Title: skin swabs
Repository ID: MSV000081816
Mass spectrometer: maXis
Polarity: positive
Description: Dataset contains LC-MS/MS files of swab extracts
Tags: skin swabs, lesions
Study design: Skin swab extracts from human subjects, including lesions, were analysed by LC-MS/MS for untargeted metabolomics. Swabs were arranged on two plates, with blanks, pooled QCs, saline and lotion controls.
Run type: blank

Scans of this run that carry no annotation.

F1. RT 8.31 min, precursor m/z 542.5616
185.886(15)
210.113(16)
228.120(12)
234.011(4)
288.115(13)
298.348(15)
460.023(11)
495.841(14)
540.339(19)
542.566(100)

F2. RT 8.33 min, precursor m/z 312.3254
99.117(4)
198.183(11)
254.859(9)
265.141(13)
310.309(22)
312.330(100)

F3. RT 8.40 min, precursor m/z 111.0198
101.008(28)
102.960(100)

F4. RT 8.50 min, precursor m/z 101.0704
100.075(22)
101.034(12)
101.071(100)
101.173(8)
101.249(6)
101.364(4)

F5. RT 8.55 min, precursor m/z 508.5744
98.981(10)
115.069(4)
172.083(12)
200.174(7)
210.944(12)
219.904(8)
228.084(3)
228.125(10)
239.890(7)
248.239(8)
270.805(9)
285.332(9)
298.358(5)
340.961(6)
379.351(3)
418.711(11)
443.900(11)
492.452(3)
506.393(9)
506.594(12)
508.580(100)

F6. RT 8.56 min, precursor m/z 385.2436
90.975(1)
102.013(3)
107.083(2)
118.964(3)
156.142(2)
160.993(8)
195.099(3)
210.822(3)
273.119(15)
275.120(3)
298.916(1)
299.122(2)
301.063(3)
321.320(3)
322.904(2)
338.342(4)
343.808(2)
355.805(2)
382.214(3)
383.217(2)
383.314(4)
385.244(100)

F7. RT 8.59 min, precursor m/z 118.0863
118.059(11)
118.086(100)

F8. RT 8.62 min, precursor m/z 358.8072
190.904(100)
211.149(22)
231.936(29)
239.091(17)
267.966(15)
280.078(25)
289.818(22)
297.322(15)
338.877(7)
340.133(32)

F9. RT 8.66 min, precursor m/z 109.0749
108.517(46)
109.078(100)

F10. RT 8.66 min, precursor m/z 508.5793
165.075(56)
166.173(76)
230.125(46)
245.781(52)
253.138(43)
256.307(100)
282.821(21)
303.011(38)
304.121(49)
314.798(18)
343.221(70)
348.960(56)
367.263(47)
375.868(21)
407.757(93)
423.074(42)
424.149(15)
440.110(27)
461.951(38)

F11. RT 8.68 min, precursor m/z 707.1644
223.062(5)
228.122(10)
266.997(6)
268.010(6)
268.995(7)
299.064(10)
300.064(5)
301.056(9)
318.075(4)
328.957(4)
341.007(5)
357.057(7)
360.035(5)
361.026(6)
372.091(4)
373.101(7)
429.088(6)
431.073(5)
432.094(5)
446.127(7)
447.132(4)
707.173(100)

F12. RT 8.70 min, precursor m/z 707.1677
208.030(3)
244.839(3)
278.125(3)
284.057(3)
287.006(3)
355.062(5)
356.068(7)
357.065(4)
358.061(3)
360.035(2)
371.104(6)
372.101(5)
373.100(4)
429.092(2)
430.077(2)
431.075(3)
433.082(2)
440.210(2)
445.119(4)
447.106(4)
540.726(2)
707.166(100)

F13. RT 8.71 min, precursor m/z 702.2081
223.066(74)
225.047(16)
228.120(27)
267.000(28)
281.052(55)
282.055(27)
282.079(17)
283.045(17)
286.004(18)
299.063(26)
342.016(26)
344.009(16)
355.073(41)
356.073(61)
359.026(55)
371.102(100)
372.105(23)
429.079(55)
430.110(22)
445.134(27)
446.123(24)
613.639(18)

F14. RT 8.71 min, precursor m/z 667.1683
177.130(28)
221.086(22)
225.046(40)
228.117(54)
239.095(30)
284.811(24)
295.109(31)
297.100(26)
299.129(41)
341.029(21)
348.925(30)
355.050(55)
355.077(28)
359.034(34)
391.315(30)
392.311(27)
429.086(53)
430.091(100)
441.301(95)
442.307(28)
476.333(21)
643.571(26)

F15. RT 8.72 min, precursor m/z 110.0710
109.073(24)
110.070(100)
110.493(4)

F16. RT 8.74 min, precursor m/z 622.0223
107.966(13)
194.205(15)
206.125(17)
213.831(28)
228.122(29)
240.924(13)
245.936(16)
270.918(16)
284.808(16)
308.296(13)
322.012(16)
325.189(13)
331.952(16)
441.305(25)
442.306(17)
453.124(19)
471.390(17)
529.822(13)
582.984(17)
592.026(22)
619.407(32)
622.029(100)

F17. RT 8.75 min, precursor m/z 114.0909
85.075(23)
114.091(100)

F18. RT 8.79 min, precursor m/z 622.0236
228.152(100)
229.123(50)
244.917(63)
299.302(63)
309.276(59)
309.941(70)
311.962(63)
316.757(100)
331.956(79)
351.963(78)
413.976(53)
420.158(59)
429.355(64)
441.263(69)
519.249(56)
520.002(52)
540.030(59)
544.797(55)
559.501(57)
559.906(54)
561.511(53)
582.873(60)

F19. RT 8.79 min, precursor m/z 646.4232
137.009(10)
206.136(7)
228.121(100)
229.121(9)
250.257(6)
351.145(8)
355.181(5)
356.979(4)
378.191(10)
441.302(19)
443.308(6)
447.290(2)
506.680(6)
556.064(5)
588.558(7)
644.607(3)

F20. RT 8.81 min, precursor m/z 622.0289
181.105(16)
189.959(11)
204.129(13)
228.112(8)
245.925(17)
248.913(15)
292.914(12)
312.322(9)
336.945(9)
340.684(12)
351.982(10)
358.955(16)
372.986(11)
467.404(9)
476.988(9)
496.031(11)
540.006(12)
546.988(12)
559.511(21)
618.525(12)
619.467(10)
622.037(100)

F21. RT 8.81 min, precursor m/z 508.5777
87.052(10)
198.873(10)
199.883(10)
208.910(8)
216.854(8)
243.132(11)
256.297(10)
257.303(4)
285.343(8)
297.087(2)
306.841(8)
314.808(13)
422.783(8)
505.356(7)
506.566(6)
508.584(100)

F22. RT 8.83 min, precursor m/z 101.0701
101.071(100)
101.091(20)

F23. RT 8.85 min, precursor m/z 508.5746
80.946(86)
162.901(85)
206.130(93)
228.123(57)
237.221(41)
242.114(68)
254.294(52)
264.062(47)
270.312(91)
275.867(100)
284.326(37)
285.274(54)
306.217(69)
422.797(35)
441.319(90)
469.821(39)
491.007(45)
506.324(44)
506.666(35)

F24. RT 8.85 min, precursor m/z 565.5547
152.079(25)
190.909(40)
228.122(73)
248.865(42)
274.805(25)
282.285(32)
294.245(34)
298.347(38)
299.310(49)
310.241(26)
310.309(100)
311.327(31)
312.376(36)
314.315(38)
327.362(47)
332.861(29)
337.110(33)
441.320(30)
521.790(41)
535.346(25)
563.392(25)
563.490(25)

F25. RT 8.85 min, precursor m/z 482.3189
185.141(7)
191.162(5)
197.178(6)
228.263(5)
229.158(3)
285.832(3)
297.793(2)
315.159(6)
425.267(6)
441.300(100)
442.294(28)
442.478(3)
443.296(3)
480.563(8)

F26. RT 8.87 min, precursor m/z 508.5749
148.047(85)
172.988(59)
173.076(100)
179.074(54)
226.104(80)
229.127(68)
254.828(75)
255.828(17)
256.232(63)
299.901(71)
381.318(67)
421.799(61)

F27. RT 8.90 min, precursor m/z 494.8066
218.876(26)
228.115(39)
228.788(30)
274.797(100)
284.810(31)
290.892(59)
291.812(29)
316.816(30)
318.788(39)
320.788(33)
336.816(54)
337.788(26)
361.804(36)
392.950(26)
426.792(31)
432.196(37)
451.119(33)
456.310(26)
471.869(28)
489.807(36)
490.823(39)
492.565(38)

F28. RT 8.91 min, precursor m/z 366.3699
83.086(8)
123.112(14)
142.122(21)
178.072(15)
200.865(13)
217.196(15)
224.247(7)
228.116(10)
249.245(15)
268.261(9)
321.022(11)
324.176(16)
331.332(10)
333.916(13)
349.345(10)
350.349(14)
366.370(100)

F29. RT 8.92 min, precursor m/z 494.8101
125.099(57)
201.810(41)
207.129(51)
211.149(38)
224.200(49)
228.121(71)
253.048(37)
263.091(33)
264.963(37)
273.797(87)
274.801(40)
279.243(32)
289.802(46)
290.801(41)
309.102(41)
316.796(100)
318.787(72)
408.797(63)
422.252(40)
477.286(55)
477.823(40)
492.558(32)

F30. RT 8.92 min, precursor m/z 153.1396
152.070(19)
153.078(18)
153.099(16)
153.137(100)

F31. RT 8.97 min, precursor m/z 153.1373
152.084(15)
152.109(5)
153.090(12)
153.099(16)
153.138(100)

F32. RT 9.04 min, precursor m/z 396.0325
125.081(6)
191.032(4)
226.103(10)
228.123(59)
229.123(4)
232.053(2)
300.801(6)
322.249(15)
323.260(5)
324.261(8)
356.910(5)
374.221(7)
378.046(5)
393.301(3)
394.349(100)
394.406(5)

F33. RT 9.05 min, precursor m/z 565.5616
199.076(28)
228.094(15)
228.121(62)
253.057(11)
281.291(14)
282.275(45)
283.280(56)
284.007(17)
298.357(13)
299.351(20)
301.314(12)
310.310(49)
311.309(12)
327.327(12)
384.938(14)
395.237(13)
402.012(11)
483.981(11)
517.386(17)
562.628(20)
563.201(14)
565.566(100)

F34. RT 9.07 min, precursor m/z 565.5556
180.873(15)
190.905(42)
228.118(30)
281.305(13)
282.280(100)
284.048(19)
285.809(13)
299.353(14)
309.318(12)
310.318(23)
311.306(26)
312.320(16)
314.897(10)
327.334(22)
330.846(15)
378.860(10)
417.879(13)
491.165(11)
496.897(10)
497.698(12)
501.426(12)
563.484(11)

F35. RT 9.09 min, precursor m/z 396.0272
109.102(16)
190.908(20)
206.901(7)
214.185(14)
215.177(14)
228.120(100)
228.170(16)
286.081(14)
297.044(13)
302.138(10)
310.138(15)
354.183(17)
370.921(5)
393.398(16)
394.220(10)
394.348(38)

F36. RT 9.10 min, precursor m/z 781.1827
223.071(3)
225.058(3)
266.995(3)
281.055(4)
282.054(4)
283.049(5)
299.070(5)
300.062(5)
344.032(3)
355.067(6)
356.073(7)
357.070(7)
371.094(6)
372.102(4)
373.098(7)
374.101(6)
430.092(5)
431.096(4)
446.118(5)
447.115(7)
448.120(4)
781.189(100)

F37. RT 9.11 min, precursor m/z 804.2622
99.080(19)
138.903(16)
207.027(18)
219.899(21)
228.124(18)
270.715(25)
296.004(16)
315.092(22)
326.864(12)
339.985(25)
371.092(44)
372.097(28)
390.982(14)
391.238(16)
445.112(18)
467.404(12)
470.324(15)
503.104(18)
737.102(12)
801.573(17)
802.210(17)
804.266(100)

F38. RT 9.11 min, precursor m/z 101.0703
100.113(17)
101.071(100)

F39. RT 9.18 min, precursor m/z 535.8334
144.073(22)
175.030(23)
200.966(22)
274.806(23)
281.293(24)
282.282(87)
283.294(19)
291.797(20)
299.301(23)
318.831(19)
334.824(19)
336.800(47)
379.809(23)
408.790(39)
453.785(39)
465.798(22)
471.760(26)
471.800(53)
478.275(20)
489.801(100)
490.826(26)
512.828(28)

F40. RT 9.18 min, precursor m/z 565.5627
81.073(34)
190.077(44)
228.121(58)
279.017(23)
281.297(55)
282.278(59)
283.258(22)
284.817(38)
299.353(33)
309.322(33)
310.310(100)
311.306(35)
325.171(21)
330.836(32)
354.900(19)
357.998(22)
392.908(19)
404.027(26)
430.242(32)
545.672(24)
552.394(18)
565.567(46)

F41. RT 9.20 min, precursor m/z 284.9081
80.963(28)
115.962(28)
158.960(24)
167.868(30)
176.858(25)
181.111(31)
212.230(26)
215.892(100)
216.881(11)
220.875(18)
228.119(99)
230.875(27)
234.905(15)
238.872(19)
243.886(48)
244.890(15)
257.960(12)
261.891(54)
266.021(34)
268.226(17)
283.125(29)
283.291(40)

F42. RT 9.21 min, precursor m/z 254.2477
80.945(10)
93.062(12)
117.959(16)
121.026(25)
125.130(27)
149.027(18)
169.156(14)
201.160(19)
211.946(16)
212.238(18)
235.169(14)
250.024(13)
254.248(100)

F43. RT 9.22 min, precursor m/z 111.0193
88.006(100)
111.022(73)

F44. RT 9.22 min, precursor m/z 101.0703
100.117(28)
101.002(16)
101.070(100)

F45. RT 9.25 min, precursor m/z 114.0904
101.501(31)
114.092(100)

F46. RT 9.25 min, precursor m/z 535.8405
172.860(19)
273.793(33)
274.799(33)
281.113(28)
282.279(96)
283.274(20)
290.798(23)
299.304(27)
318.797(33)
321.994(25)
336.811(21)
351.022(21)
361.784(25)
363.785(42)
382.369(20)
408.787(46)
413.926(20)
471.806(31)
487.812(25)
489.809(100)
512.821(26)
535.843(21)

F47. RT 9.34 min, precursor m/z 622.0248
188.994(10)
217.042(24)
228.086(18)
230.234(8)
238.901(6)
272.936(17)
287.946(13)
295.279(12)
299.298(10)
324.292(17)
386.953(12)
403.763(15)
405.947(5)
411.988(13)
433.373(15)
478.014(12)
501.887(8)
579.540(10)
595.986(15)
619.459(29)
619.591(17)
622.033(100)

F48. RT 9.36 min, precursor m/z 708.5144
213.993(14)
228.117(33)
228.145(12)
233.037(11)
250.983(12)
261.197(10)
327.074(19)
349.307(12)
383.144(49)
428.998(14)
439.212(29)
440.187(21)
481.214(15)
495.266(27)
496.270(14)
497.279(12)
551.335(28)
607.387(11)
663.450(53)
664.459(36)
671.007(16)
708.505(100)

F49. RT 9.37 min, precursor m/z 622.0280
117.063(15)
186.963(15)
228.121(9)
237.938(9)
244.216(9)
309.011(11)
339.799(8)
373.247(10)
391.972(11)
410.818(9)
413.971(2)
419.956(8)
452.505(7)
475.987(8)
508.957(10)
512.818(8)
539.683(9)
540.015(8)
585.100(7)
619.368(9)
619.420(8)
622.022(100)

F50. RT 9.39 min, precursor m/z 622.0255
151.946(30)
191.908(31)
226.097(25)
229.126(32)
240.831(24)
291.937(25)
322.009(16)
325.184(36)
331.956(30)
336.944(28)
341.313(16)
342.096(34)
393.969(21)
417.978(27)
455.968(27)
529.655(25)
538.542(26)
540.429(25)
566.039(27)
576.716(32)
620.444(18)
622.033(100)

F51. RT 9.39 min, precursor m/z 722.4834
173.126(12)
228.121(19)
254.084(10)
297.297(9)
327.076(25)
331.851(11)
383.137(13)
439.201(25)
495.262(36)
496.265(21)
497.272(10)
551.287(11)
551.331(37)
552.337(17)
607.387(24)
663.449(100)
664.398(14)
664.461(38)
665.453(15)
680.841(10)
685.435(33)
720.633(11)

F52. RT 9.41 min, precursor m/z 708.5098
214.097(14)
266.168(14)
287.889(19)
299.059(16)
327.088(24)
328.073(15)
370.995(16)
385.142(13)
439.198(17)
440.209(20)
448.146(18)
495.271(36)
497.270(51)
551.319(49)
552.331(13)
607.407(22)
608.399(18)
663.443(50)
664.453(35)
702.968(14)
705.576(26)
708.512(100)

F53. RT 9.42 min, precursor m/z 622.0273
101.069(96)
116.972(65)
214.025(88)
266.035(66)
285.820(100)
287.958(57)
289.962(55)
351.959(38)
391.974(53)
416.151(78)
454.105(58)
455.011(69)
478.990(42)
540.028(71)
542.851(66)
542.981(53)
549.573(41)
555.998(52)
558.011(44)
559.524(90)
593.047(58)
619.420(60)

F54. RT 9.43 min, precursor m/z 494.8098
228.876(19)
229.811(38)
232.048(25)
246.794(19)
264.042(19)
274.816(18)
275.812(19)
298.022(17)
318.080(17)
318.789(61)
346.116(28)
363.795(34)
406.783(19)
437.805(20)
449.814(17)
453.413(18)
453.785(34)
465.786(18)
471.801(46)
487.819(37)
489.813(100)
490.808(19)

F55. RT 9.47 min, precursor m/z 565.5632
108.056(45)
178.087(35)
197.161(37)
209.962(28)
228.120(61)
232.082(22)
237.044(29)
272.911(24)
282.278(70)
288.928(21)
298.348(51)
299.304(34)
309.325(17)
310.305(99)
323.877(24)
326.014(21)
436.111(16)
444.865(26)
459.884(20)
563.326(25)
563.681(32)
565.560(100)

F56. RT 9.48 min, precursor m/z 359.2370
107.966(13)
191.951(20)
205.078(9)
207.030(15)
228.116(11)
228.907(4)
282.058(3)
324.021(22)
359.239(100)

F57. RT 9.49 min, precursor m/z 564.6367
114.090(13)
131.051(21)
163.152(16)
167.937(11)
228.121(29)
228.183(13)
280.993(12)
282.278(47)
298.336(14)
299.304(20)
310.320(23)
338.909(11)
340.147(19)
352.090(18)
358.981(12)
472.799(13)
476.744(14)
489.827(16)
491.837(15)
539.783(16)
562.318(13)
564.642(100)

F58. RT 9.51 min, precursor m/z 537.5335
208.879(14)
238.261(12)
273.793(12)
282.279(61)
290.798(14)
291.805(15)
299.299(36)
310.811(13)
318.787(34)
319.797(12)
363.788(44)
379.777(13)
397.819(14)
408.782(25)
426.803(12)
471.799(40)
489.807(100)
490.815(18)
493.900(11)
507.819(13)
512.812(12)
537.533(26)

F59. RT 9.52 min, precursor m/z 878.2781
156.147(10)
223.058(6)
233.177(9)
296.099(7)
296.227(9)
351.294(10)
359.062(8)
445.118(6)
446.111(8)
503.099(7)
505.109(6)
509.658(8)
578.523(6)
625.997(7)
634.505(6)
639.283(7)
649.621(6)
679.418(12)
757.542(11)
817.219(8)
836.119(8)
878.281(100)

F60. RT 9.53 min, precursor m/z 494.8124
127.151(18)
212.089(27)
274.802(64)
279.815(23)
306.797(27)
308.802(18)
317.798(19)
318.794(26)
319.791(39)
381.801(19)
395.793(17)
406.784(28)
408.790(44)
425.875(21)
452.381(19)
453.784(27)
465.775(18)
471.796(75)
487.806(45)
489.805(100)
489.924(23)
492.455(30)

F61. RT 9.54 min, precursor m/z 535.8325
255.887(13)
257.001(10)
273.799(11)
274.805(38)
275.805(15)
309.109(15)
318.792(25)
363.784(17)
364.787(10)
381.795(22)
398.812(10)
419.012(11)
431.390(9)
451.806(10)
453.778(41)
471.794(28)
487.804(18)
489.802(100)
490.807(13)
491.838(11)
495.015(12)
512.831(21)

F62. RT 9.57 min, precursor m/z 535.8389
224.074(16)
226.108(16)
254.249(19)
273.804(15)
282.278(53)
283.282(17)
291.801(19)
299.309(22)
315.931(18)
318.792(63)
319.801(31)
363.792(40)
381.799(15)
408.795(21)
426.809(28)
453.782(35)
469.814(19)
471.805(56)
472.793(21)
487.805(19)
489.806(100)
490.807(18)

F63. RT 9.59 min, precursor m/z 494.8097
99.032(17)
123.081(18)
127.148(18)
173.052(20)
183.209(15)
200.866(25)
230.815(19)
235.811(16)
237.819(15)
244.821(21)
245.804(18)
274.803(19)
275.825(15)
298.033(14)
302.119(15)
318.794(34)
322.826(18)
332.825(23)
336.807(21)
344.830(19)
471.790(39)
489.805(100)
